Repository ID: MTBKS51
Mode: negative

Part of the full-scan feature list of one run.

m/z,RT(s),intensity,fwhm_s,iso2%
437.338,1043,2.3e1,6,-
495.334,1044,2.5e1,5,-
235.818,1044,2.0e1,7,-
637.150,1044,1.7e1,2,-
479.348,1044,2.2e1,4,-
572.430,1044,1.7e1,8,-
132.864,1044,1.6e1,4,-
102.934,1044,1.6e1,4,-
182.982,1044,1.6e1,3,-
493.358,1044,1.2e1,4,-
555.445,1044,6.1e0,4,-
201.855,1045,3.8e1,9,-
698.517,1045,3.1e1,5,-
263.167,1045,2.9e1,5,-
670.512,1045,2.6e1,4,-
926.237,1045,2.0e1,4,-
125.930,1045,1.1e1,3,-
712.456,1045,7.1e0,4,-
219.820,1046,1.4e1,5,-
738.624,1046,9.9e0,3,-
232.821,1046,6.1e0,3,-
925.210,1046,3.3e1,14,-
714.185,1046,1.5e1,7,-
197.803,1046,1.3e1,4,-
902.662,1046,7.8e0,3,-
495.323,1047,1.7e1,4,-
178.841,1047,1.0e1,8,-
407.268,1047,2.7e1,5,-
763.579,1047,1.7e1,4,-
202.868,1047,1.2e1,4,-
920.697,1047,8.1e0,2,-
713.176,1048,3.1e1,10,-
120.898,1048,1.2e1,5,-
195.808,1048,1.2e1,3,-
627.427,1048,8.1e0,7,-
452.338,1048,2.0e1,5,-
114.934,1049,1.0e1,3,-
712.476,1049,8.1e0,4,-
761.555,1049,6.1e0,3,-
805.611,1049,2.2e1,4,-
